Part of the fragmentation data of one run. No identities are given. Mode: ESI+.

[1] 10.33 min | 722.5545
strong (>30%): 722.554
weak (<5%): 479.371

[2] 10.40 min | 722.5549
strong (>30%): 722.554

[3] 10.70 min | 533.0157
strong (>30%): 365.107
medium (5-30%): 366.109
weak (<5%): 253.043 282.280

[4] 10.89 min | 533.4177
strong (>30%): 365.107 533.418
medium (5-30%): 282.280 318.797 336.802 366.110

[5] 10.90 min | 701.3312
strong (>30%): 533.417 534.421
medium (5-30%): 365.104 535.429

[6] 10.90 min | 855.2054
strong (>30%): 855.206
medium (5-30%): 225.049 285.011 287.003 299.064 300.061 355.069 356.071 357.069 358.067 359.026 360.031 361.024 371.102 372.107 373.104 429.087 430.089
weak (<5%): 223.058 227.029 286.019 301.061 362.025 431.073

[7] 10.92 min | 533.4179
strong (>30%): 365.106 533.419
medium (5-30%): 282.287 366.106 367.108

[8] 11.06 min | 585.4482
strong (>30%): 585.449
medium (5-30%): 285.243 365.109

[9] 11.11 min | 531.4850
strong (>30%): 365.108 531.485
medium (5-30%): 366.107

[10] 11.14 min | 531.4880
strong (>30%): 365.105 531.486
medium (5-30%): 366.109
weak (<5%): 318.791

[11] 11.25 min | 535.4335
strong (>30%): 264.269 365.107 535.432
medium (5-30%): 252.266 265.271 282.281 366.112 471.790
weak (<5%): 426.801 502.498

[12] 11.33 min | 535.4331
strong (>30%): 264.268 535.435
medium (5-30%): 236.237 252.271 265.272 282.279 365.105

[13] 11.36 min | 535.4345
strong (>30%): 264.267 365.107 535.433
medium (5-30%): 252.268 257.214 282.280 299.303 366.115 408.788

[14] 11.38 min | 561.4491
strong (>30%): 561.450
medium (5-30%): 559.522
weak (<5%): 257.213 365.104

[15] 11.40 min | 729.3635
strong (>30%): 561.448 562.452
medium (5-30%): 365.105 563.453 727.551

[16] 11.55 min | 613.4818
strong (>30%): 613.481
medium (5-30%): 313.270 355.072 365.103

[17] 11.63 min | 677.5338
strong (>30%): 675.518 677.533
medium (5-30%): 184.074 295.227 384.322 405.301 421.295 549.451 589.474 590.493
weak (<5%): 383.318

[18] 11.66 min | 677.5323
strong (>30%): 675.516 677.534
medium (5-30%): 321.240 365.108 421.289 449.326 589.479
weak (<5%): 323.251 587.469 588.467

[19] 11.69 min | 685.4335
strong (>30%): 685.435
weak (<5%): 365.106

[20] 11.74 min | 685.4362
strong (>30%): 685.436

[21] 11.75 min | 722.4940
strong (>30%): 685.435
medium (5-30%): 168.039 495.258 496.266 551.327 577.439 607.393 608.397 663.458 664.462 686.438
weak (<5%): 552.333 578.455

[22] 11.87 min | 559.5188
strong (>30%): 559.518
medium (5-30%): 365.105

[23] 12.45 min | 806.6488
strong (>30%): 806.647
weak (<5%): 658.513

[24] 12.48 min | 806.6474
strong (>30%): 806.651
medium (5-30%): 173.991

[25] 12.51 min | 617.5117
strong (>30%): 617.512
medium (5-30%): 540.010 615.576

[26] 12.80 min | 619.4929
strong (>30%): 393.973 455.993 477.991 540.005 617.513 619.489
medium (5-30%): 331.953 365.102 475.997 558.019 617.588

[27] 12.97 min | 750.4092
strong (>30%): 709.383 710.384 711.379
medium (5-30%): 365.107 605.521 712.384

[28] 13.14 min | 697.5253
strong (>30%): 514.459 515.462 638.452 639.456 697.528
medium (5-30%): 86.098 146.982 158.963 226.951 516.467 640.454
weak (<5%): 184.074 263.954 474.461

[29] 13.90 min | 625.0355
strong (>30%): 622.029
medium (5-30%): 540.005 623.032
weak (<5%): 477.990

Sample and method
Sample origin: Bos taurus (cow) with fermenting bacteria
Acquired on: maXis
Preparation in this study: Ethanol-water extraction (FoodOmics protocol); C18 reverse-phase UHPLC, Bruker maXis Impact HD, ESI positive, MS and MS/MS; sulfadimethoxine internal standard.
Extract: ethanol-water (19:1)
Brand: homemade (Horizon milk+Kroger yogurt)
Method: C18 reverse phase, positive ESI, maXis Impact
Material: milk with yogurt culture
Data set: Sytem wide MS class 2018 Food group 4 milk yogurt
Accession: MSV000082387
